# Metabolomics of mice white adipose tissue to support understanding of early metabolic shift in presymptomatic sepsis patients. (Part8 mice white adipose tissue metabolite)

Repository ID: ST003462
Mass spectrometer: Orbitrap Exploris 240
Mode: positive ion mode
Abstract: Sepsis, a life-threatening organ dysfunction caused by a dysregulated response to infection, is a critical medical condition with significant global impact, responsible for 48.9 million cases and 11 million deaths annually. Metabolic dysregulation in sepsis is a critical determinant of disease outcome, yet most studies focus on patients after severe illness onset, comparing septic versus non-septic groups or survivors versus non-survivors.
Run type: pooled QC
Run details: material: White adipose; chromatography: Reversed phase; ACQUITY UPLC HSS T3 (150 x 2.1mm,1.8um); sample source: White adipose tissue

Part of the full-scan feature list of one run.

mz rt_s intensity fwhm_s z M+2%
75.044 261 9.1e4 11 - -
167.091 262 7.2e5 10 1 -
146.118 262 4.5e5 10 1 -
484.828 262 7.8e4 27 - -
467.801 262 7.3e4 6 - -
152.107 263 4.8e5 6 1 -
139.050 263 2.2e5 3 - -
113.060 263 1.8e5 3 - -
121.040 263 1.3e5 3 - -
83.060 263 9.0e4 27 - -
206.048 263 8.4e4 4 - -
228.098 263 8.5e5 3 - -
262.128 263 7.3e5 3 - -
250.080 263 4.1e5 3 - -
226.082 263 2.2e5 3 - -
200.128 263 1.7e5 3 - -
246.145 263 9.4e4 4 - -
113.048 263 8.5e4 2 - -
219.134 264 3.2e5 3 1 -
403.230 264 2.1e5 3 - -
264.101 264 1.0e5 4 - -
269.113 264 9.9e4 3 - -
204.063 264 8.2e4 3 - -
136.076 265 6.6e5 3 1 -
123.044 265 1.8e5 4 - -
282.006 265 1.8e5 3 - -
147.044 265 1.4e5 3 - -
119.049 265 9.5e4 3 - -
338.182 266 5.9e5 2 - -
574.095 266 1.1e5 4 - -
221.095 268 5.5e5 4 - -
345.224 268 2.3e5 4 - -
104.053 268 1.1e5 4 - -
202.119 268 9.3e4 4 - -
239.248 268 9.1e4 3 - -
269.161 268 5.5e5 4 1 -
258.108 268 3.0e5 3 - -
126.066 268 2.4e5 4 - -
310.176 268 9.3e4 3 - -
204.087 269 7.1e5 3 - -
236.113 269 4.8e5 3 - -
186.076 269 2.9e5 3 - -
258.095 269 1.2e5 3 - -
126.055 269 1.1e5 4 - -
74.060 270 4.3e5 7 - -
152.057 270 2.6e5 3 - -
348.070 270 1.2e5 3 - -
388.255 270 1.0e5 3 - -
213.123 271 4.2e5 15 1 -
667.078 271 3.7e5 3 - -
279.101 271 2.7e5 3 - -
669.081 271 1.0e5 3 - -
223.612 271 1.9e5 3 - -
102.091 271 1.5e5 3 - -
289.151 271 1.3e5 3 - -
322.915 271 8.2e4 74 - -
377.196 271 7.1e4 5 - -
282.120 272 7.8e5 3 1 -
213.134 272 1.1e5 3 - -
698.075 273 3.5e5 3 - -
697.909 273 3.3e5 4 3 -
431.261 273 2.6e5 2 - -
204.134 273 1.5e5 2 - -
837.488 273 1.3e5 4 - -
837.289 273 1.2e5 4 - -
697.741 273 1.1e5 4 - -
598.637 273 1.0e5 4 - -
598.351 273 9.8e4 3 - -
598.494 273 9.5e4 3 - -
102.128 273 8.3e4 45 - -
706.895 273 7.6e4 3 3 -
175.023 273 3.2e5 3 - -
187.108 273 2.5e5 2 - -
247.129 273 2.1e5 4 - -
698.409 273 1.7e5 4 - -
252.965 273 1.6e5 2 - -
117.055 273 1.5e5 4 - -
236.113 274 1.5e5 4 - -
398.166 274 1.2e5 3 - -
420.148 274 7.2e4 3 - -
260.160 276 4.8e5 3 - -
175.108 276 2.4e5 3 - -
241.155 276 2.2e5 36 - -
310.140 276 1.8e5 2 - -
104.071 276 1.6e5 3 - -
381.230 276 1.3e5 3 - -
229.118 276 1.0e5 3 - -
307.169 276 9.2e4 3 - -
274.212 276 8.7e4 4 - -
114.066 276 7.8e4 190 - -
233.150 276 4.1e5 3 - -
283.033 276 1.6e5 3 - -
283.129 276 1.5e5 3 - -
345.002 276 1.2e5 3 - -
444.926 276 1.2e5 3 - -
172.170 276 8.9e4 4 - -
118.123 277 2.2e5 3 - -
154.123 277 1.7e5 3 - -
172.146 277 1.1e5 3 - -
96.081 277 9.5e4 3 - -
153.139 277 7.7e4 3 - -
90.055 278 3.5e5 3 - -
221.096 278 2.7e5 3 - -
219.097 278 1.7e5 3 - -
130.050 278 1.4e5 3 - -
96.044 278 1.5e5 38 - -
136.062 278 1.3e5 18 - -
215.103 278 1.2e5 4 - -
222.656 278 8.8e4 6 - -
332.075 279 6.8e5 3 1 -
278.117 279 2.2e5 3 - -
338.182 280 6.5e5 3 1 -
247.129 280 3.3e5 3 - -
86.060 280 2.8e5 4 - -
210.112 280 2.1e5 8 1 -
208.154 280 8.3e4 3 - -
431.819 280 7.1e4 11 - -
196.181 280 4.4e5 3 1 -
338.075 280 1.4e5 3 - -
260.160 281 8.1e5 3 - -
327.682 281 7.4e5 2 - -
168.065 281 1.1e5 3 - -
204.087 282 4.1e5 3 - -
236.113 282 2.0e5 3 - -
186.076 282 1.8e5 3 - -
258.095 282 1.5e5 3 - -
138.055 282 8.6e4 5 - -
124.053 283 5.7e5 3 - -
260.197 283 2.0e5 3 - -
119.959 283 1.9e5 117 - -
252.123 283 1.7e5 12 1 -
250.144 283 1.7e5 8 - -
307.025 284 8.5e5 3 - -
309.023 284 3.8e5 3 - -
202.004 284 2.0e5 4 - -
94.065 284 1.0e5 5 - -
204.002 284 9.0e4 3 - -
200.074 284 7.6e4 3 - -
215.139 284 1.7e5 4 - -
362.220 284 9.7e4 3 - -
233.150 285 7.4e5 3 - -
294.181 285 2.1e5 3 1 -
251.106 285 1.5e5 3 - -
374.240 285 9.0e4 3 - -
271.140 286 1.4e5 3 - -
267.134 287 6.2e5 3 1 -
324.159 287 1.3e5 2 - -
348.070 287 1.0e5 3 - -
230.175 287 1.0e5 3 - -
166.072 287 2.8e5 3 - -
300.084 287 1.3e5 3 - -
303.145 287 8.7e4 3 - -
323.064 288 3.4e5 3 - -
127.050 288 3.4e5 3 - -
225.087 288 2.5e5 3 - -
253.067 288 1.7e5 4 - -
340.091 288 1.2e5 3 - -
81.033 288 1.1e5 3 - -
339.059 289 7.6e5 3 1 -
242.114 289 4.2e5 2 - -
97.028 289 1.3e5 3 - -
89.071 289 8.1e4 79 - -
72.044 289 7.7e4 147 - -
288.203 289 5.4e5 4 1 -
229.155 289 3.9e5 3 - -
236.128 289 3.4e5 11 1 -
159.013 289 1.1e5 110 - -
407.207 289 9.0e4 3 - -
156.138 291 5.2e5 3 1 -
276.144 291 3.2e5 3 - -
416.262 291 1.6e5 3 - -
177.076 291 8.2e4 12 - -
121.065 291 1.4e5 3 - -
311.124 291 1.3e5 3 - -
279.101 291 8.8e4 5 - -
261.090 291 7.6e4 4 - -
215.103 291 7.5e4 3 - -
222.656 292 9.2e4 3 - -
217.068 292 7.8e4 14 - -
205.118 293 2.0e5 3 - -
387.089 293 1.4e5 3 - -
212.206 293 1.4e5 4 2 -
172.133 294 1.5e5 2 - -
331.198 294 1.3e5 3 - -
196.097 294 2.5e5 3 - -
435.202 294 2.2e5 3 - -
359.240 295 1.6e5 3 - -
167.118 295 7.2e4 4 - -
261.144 296 3.4e5 3 - -
251.064 296 1.7e5 2 - -
165.041 296 1.6e5 3 - -
113.035 296 1.1e5 4 - -
476.278 296 7.3e4 5 2 -
154.050 297 3.3e5 3 - -
238.144 297 2.9e5 15 - -
253.118 297 2.8e5 2 - -
175.048 297 2.0e5 3 - -
117.055 297 1.2e5 18 - -
168.066 297 1.0e5 3 - -
178.123 298 1.3e5 11 - -
